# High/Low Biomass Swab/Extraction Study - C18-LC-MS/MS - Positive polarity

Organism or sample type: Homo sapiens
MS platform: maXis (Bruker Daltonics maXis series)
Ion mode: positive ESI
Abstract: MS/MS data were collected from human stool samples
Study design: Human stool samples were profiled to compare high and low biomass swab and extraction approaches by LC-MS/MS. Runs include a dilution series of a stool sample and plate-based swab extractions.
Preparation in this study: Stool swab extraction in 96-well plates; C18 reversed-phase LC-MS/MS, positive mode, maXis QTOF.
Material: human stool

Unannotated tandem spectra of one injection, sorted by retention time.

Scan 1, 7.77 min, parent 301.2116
strong (>30%): 90.064 96.094 103.073 107.088 109.097 145.100 163.150 185.160 205.109 240.246 241.212 241.283 257.248 258.250 259.254 275.272 276.265 281.244 283.171 285.095 285.270 299.262 301.212
medium (5-30%): 124.139 125.097 200.041 236.202 299.145

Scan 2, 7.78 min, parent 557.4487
strong (>30%): 301.212 302.219
medium (5-30%): 162.904 185.201 213.908 254.099 282.272 283.172 302.148 314.160 315.197 326.816 327.118 337.071 368.704 372.340 377.221 398.162 400.992 429.271 436.767 497.066 501.308 509.281 509.407 548.556 555.493 555.554

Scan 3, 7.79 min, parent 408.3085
strong (>30%): 81.018 178.116 220.166 221.175 222.178 250.180
medium (5-30%): 90.061 113.011 122.062 126.095 150.088 164.099 164.129 189.104 195.117 206.151 208.124 231.046 236.151 251.184 266.171 278.258 292.236 309.152 347.202 360.327 363.341 406.331

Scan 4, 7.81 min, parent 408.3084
strong (>30%): 137.078 145.169 150.088 221.177 250.180 307.159 360.331 373.196 376.326 406.330
medium (5-30%): 136.080 164.105 192.143 222.180 229.107 248.160 251.179 252.782 266.182 267.177 315.300 361.332 369.239 377.333 391.230 391.345 393.355 406.232

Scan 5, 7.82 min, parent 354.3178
strong (>30%): 99.065 113.077 229.203 331.303 354.317
medium (5-30%): 85.047 97.108 109.103 114.076 115.966 138.137 164.871 200.091 202.039 239.225 293.090 293.202 293.270 295.279 296.189 313.295 314.259 317.847 325.108 331.180 331.263 332.312 352.257

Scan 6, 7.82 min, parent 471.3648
strong (>30%): 245.063 471.367
medium (5-30%): 111.123 172.102 184.887 217.078 221.012 232.123 239.231 252.122 254.103 254.829 277.245 297.292 301.205 311.074 331.245 337.728 357.228 360.154 401.219 402.263 403.285 413.150 413.271 415.121 454.260 469.368

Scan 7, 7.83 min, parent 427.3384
strong (>30%): 153.012 252.065 254.099 302.152 312.197 427.340
medium (5-30%): 113.068 126.104 147.049 160.072 172.094 173.068 216.917 279.025 280.775 301.211 309.152 312.246 324.305 328.173 379.162 385.217 406.225 412.245 425.208 425.290 425.350 425.453

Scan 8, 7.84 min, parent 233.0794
strong (>30%): 172.097 173.099 233.076
medium (5-30%): 87.045 158.083 171.828 172.052 172.173 174.080 193.139 202.189 207.224 207.244

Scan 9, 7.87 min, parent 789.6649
strong (>30%): 406.329 407.327
medium (5-30%): 125.083 125.099 213.231 216.934 221.178 233.090 323.111 353.140 360.322 361.319 361.355 406.020 406.850 422.841 445.378 479.180 551.088 553.419 598.136 696.853 715.258 751.529 785.529
weak (<5%): 529.892 707.416 751.344

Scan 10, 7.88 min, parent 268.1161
strong (>30%): 87.047 172.098 186.111 249.151 268.119
medium (5-30%): 81.069 101.059 109.099 111.112 118.147 121.104 166.096 181.154 187.121 195.111 201.119 205.103 208.095 211.106 211.756 222.054 225.128 226.143 238.168 251.236 266.171 266.210

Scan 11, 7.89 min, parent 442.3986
strong (>30%): 80.950 95.058 95.082 172.097 183.013 184.982 194.210 211.094 212.156 213.107 222.193 255.057 255.105 270.098 272.153 300.119 306.873 314.164 315.166 330.182 331.213 385.182 387.112 396.169 400.339 422.358
medium (5-30%): 315.095 320.226

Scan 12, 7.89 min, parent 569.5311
strong (>30%): 172.096 212.075 337.104 569.531
medium (5-30%): 99.064 131.093 135.102 164.157 182.097 183.067 196.867 207.067 254.098 301.140 313.291 317.249 328.231 331.303 337.301 338.104 384.983 454.940 477.663 527.994 531.508 551.515 566.474 567.914

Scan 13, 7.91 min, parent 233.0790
strong (>30%): 172.094 173.104 233.081
medium (5-30%): 87.044 160.114 172.961 175.083 185.891 186.111 190.117 191.097 191.154 192.076 204.153 205.120 207.170 215.117 217.136

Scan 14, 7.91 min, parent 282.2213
strong (>30%): 282.221
medium (5-30%): 109.099 123.112 134.094 138.133 149.139 152.045 152.995 170.105 186.113 187.113 188.132 210.132 212.784 235.165 237.044 240.097 240.127 241.089 264.167 265.251 265.766 265.860 266.256
weak (<5%): 198.223

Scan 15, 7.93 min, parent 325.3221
strong (>30%): 107.088 109.031 154.064 172.183 210.194 215.884 241.142 264.154 265.167 267.269 285.273 325.326
medium (5-30%): 97.101 129.086 196.862 265.254 269.131 269.157 279.168 283.302 286.285 303.314 323.154 323.189 323.221 323.336 323.372
weak (<5%): 233.768

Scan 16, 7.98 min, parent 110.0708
strong (>30%): 87.006 110.070

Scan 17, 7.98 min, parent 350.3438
strong (>30%): 132.987 168.870 213.086 229.884 231.136 240.078 247.234 251.129 263.125 311.243 334.306 350.342
medium (5-30%): 142.086 147.121 192.945 195.870 224.210 239.090 241.142 257.958 268.131 293.107 312.127 331.256 335.329 348.152

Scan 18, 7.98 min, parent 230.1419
strong (>30%): 172.095 174.111 213.112 230.143
medium (5-30%): 85.887 97.872 134.069 136.045 149.079 173.108 184.893 190.117

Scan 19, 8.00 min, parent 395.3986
strong (>30%): 80.965 96.922 107.970 159.082 165.111 170.995 172.095 183.056 185.055 194.079 195.122 199.046 215.088 223.095 233.096 254.100 281.055 282.129 315.166 335.292 337.100 350.190 355.262 360.124 367.195 372.195 393.195 395.400

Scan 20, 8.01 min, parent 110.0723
strong (>30%): 88.005 97.009 98.014 110.073

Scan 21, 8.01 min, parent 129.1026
strong (>30%): 122.768 129.103

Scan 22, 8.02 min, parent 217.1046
strong (>30%): 89.864 101.063 156.999 158.081 173.076 173.116 174.103 174.129 175.099 177.112 201.108 217.107
medium (5-30%): 86.061 178.996

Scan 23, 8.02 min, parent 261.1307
strong (>30%): 261.131
medium (5-30%): 101.059 168.083 184.101 200.131 216.080 217.896 240.016 244.121
weak (<5%): 101.073 145.150 223.003

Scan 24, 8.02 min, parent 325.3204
strong (>30%): 107.061 112.123 172.094 181.990 206.078 210.079 212.086 285.278 325.319
medium (5-30%): 109.103 237.997 265.141 284.300 308.254 311.172 323.182
weak (<5%): 79.877

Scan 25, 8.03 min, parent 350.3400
strong (>30%): 93.053 172.097 195.135 196.207 203.055 208.061 218.190 239.074 281.258 290.163 308.328 309.330 310.331 313.220 313.287 321.683 328.905 350.343
medium (5-30%): 138.086 175.109 307.131 315.194 321.312 331.307 332.879
weak (<5%): 262.013

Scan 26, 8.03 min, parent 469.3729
strong (>30%): 97.105 145.057 149.086 173.084 181.119 192.956 196.856 233.118 240.081 254.102 262.119 285.052 317.181 333.184 342.267 347.136 359.192 363.213 384.200 396.249 421.419 426.159 431.102 440.407 443.751 467.307 467.542 469.372

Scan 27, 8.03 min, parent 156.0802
strong (>30%): 89.033 101.069 138.056 156.079
medium (5-30%): 115.908

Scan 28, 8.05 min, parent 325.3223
strong (>30%): 81.069 97.028 162.912 183.056 207.173 223.113 268.779 284.307 285.280 322.761 325.322
medium (5-30%): 149.137 165.163 170.074 173.006 191.083 209.106 227.122 267.055 276.081 283.256 291.191 307.121 323.300

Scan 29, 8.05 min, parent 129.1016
strong (>30%): 129.104
medium (5-30%): 94.298

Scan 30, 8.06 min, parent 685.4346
strong (>30%): 135.114 184.893 223.122 241.988 282.256 285.270 312.978 315.222 338.116 345.231 353.301 365.136 395.141 413.175 441.208 449.191 454.211 685.429
medium (5-30%): 137.097 189.172 239.097 299.256 300.805 360.917 430.091 438.336 455.110 647.440

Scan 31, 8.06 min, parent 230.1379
strong (>30%): 105.075 160.084 172.095 196.123 207.138 212.150 215.111
medium (5-30%): 126.066 175.078
weak (<5%): 132.101

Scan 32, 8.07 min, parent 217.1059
strong (>30%): 217.105
medium (5-30%): 80.927 90.974 97.994 105.036 116.002 144.077 158.084 175.072 183.091 191.105

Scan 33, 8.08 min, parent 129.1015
strong (>30%): 111.060 129.100

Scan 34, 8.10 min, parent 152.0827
strong (>30%): 93.043 110.074 124.094 125.081 135.089 136.077 152.087

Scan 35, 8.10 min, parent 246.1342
strong (>30%): 124.088 162.111 172.092 190.087 203.151 205.100 208.069
medium (5-30%): 101.060 107.968 122.099 152.057 160.084 165.132 172.071 186.116 187.108 207.138 228.163 230.101

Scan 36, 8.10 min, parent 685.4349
strong (>30%): 89.063 228.124 240.096 296.959 299.125 310.850 354.295 402.000 407.343 414.865 438.448 580.036 609.225 654.348 685.434
medium (5-30%): 155.973 254.109 268.965 292.893 299.259 300.264 305.093 311.113 429.180 510.381 515.433 572.738 682.572

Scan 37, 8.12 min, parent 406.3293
strong (>30%): 406.323
medium (5-30%): 115.070 167.072 172.105 173.082 189.074 200.953 207.158 239.207 241.077 257.049 260.240 265.274 268.108 277.135 292.927 299.276 337.100 339.235 347.188 347.310 353.260 360.327 362.340 363.198 367.137 389.208 390.236

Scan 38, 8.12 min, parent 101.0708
strong (>30%): 99.533 101.072

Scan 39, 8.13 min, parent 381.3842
strong (>30%): 114.090 194.077 283.182 323.329 331.220 338.347 359.200 379.382 381.384
medium (5-30%): 129.098 135.123 163.079 164.902 171.149 184.882 193.144 214.252 268.154 269.118 292.870 296.288 297.065 321.319 323.182 323.222 357.127 378.848 379.204

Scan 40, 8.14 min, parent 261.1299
strong (>30%): 261.133
medium (5-30%): 125.070 129.113 143.107 185.106 200.125 204.122 229.092 229.131
weak (<5%): 105.000 204.932 235.165 258.178

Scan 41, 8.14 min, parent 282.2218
strong (>30%): 83.087 85.099 99.115 113.136 125.028 139.118 158.078 164.915 181.159 186.112 187.121 200.130 201.018 219.172 221.234 224.132 227.191 230.098 237.117 239.871 240.222 247.234 263.108 263.286

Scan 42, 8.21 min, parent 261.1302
strong (>30%): 261.130
medium (5-30%): 101.064 109.078 176.103 176.121 179.176 202.102 203.991 208.101 218.880 219.136
weak (<5%): 139.982

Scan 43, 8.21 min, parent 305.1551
strong (>30%): 162.843 169.043 177.112 185.082 191.028 202.161 206.144 207.127 245.103 247.118 262.190 263.150 269.869 285.283 285.824 303.186
medium (5-30%): 83.991

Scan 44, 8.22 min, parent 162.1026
strong (>30%): 90.976 101.058 105.032 117.983 135.003 136.084 147.111
medium (5-30%): 160.077

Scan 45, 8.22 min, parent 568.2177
strong (>30%): 101.060 128.153 158.972 172.098 177.120 186.888 241.219 242.242 252.135 254.097 255.108 261.132 262.922 268.117 286.125 337.105 338.111 339.107 354.082 399.159 403.021 421.243 455.241 480.208 497.266 509.250 545.980 560.820

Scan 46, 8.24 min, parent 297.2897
strong (>30%): 89.058 94.047 95.085 97.103 103.076 110.107 111.115 133.079 143.117 149.132 162.995 172.094 182.153 184.887 185.120 221.098 224.147 233.901 237.111 239.238 257.246 257.277 258.246 275.251 281.171 281.251 297.292
medium (5-30%): 191.166

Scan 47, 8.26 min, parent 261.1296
strong (>30%): 261.131
medium (5-30%): 119.941 121.078 130.062 162.101 184.104 185.096 186.113 188.083 189.123 192.016 201.148 202.102 231.173 245.032 246.163
weak (<5%): 156.945 162.060 177.078 189.148

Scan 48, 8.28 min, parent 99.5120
strong (>30%): 81.939 90.525 97.007
medium (5-30%): 88.031

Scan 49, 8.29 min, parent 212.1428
strong (>30%): 95.087 116.077 130.087 138.030 141.128 145.942 149.055 167.120 170.126 184.887 212.145
medium (5-30%): 83.989 110.071 138.114 167.056

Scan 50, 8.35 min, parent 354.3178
strong (>30%): 113.077 331.305 352.340 354.318
medium (5-30%): 99.062 115.062 117.067 124.096 136.981 151.037 163.122 175.152 179.081 250.112 254.131 264.119 267.250 284.277 295.288 313.196 313.295 314.080 330.884 330.999 332.310 333.326 341.238 350.322

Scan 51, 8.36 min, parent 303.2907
strong (>30%): 162.912 177.051 181.082 190.059 199.170 203.120 233.124 245.125 258.124 259.247 275.123 285.112 285.139 285.279 286.285
medium (5-30%): 244.112 277.874
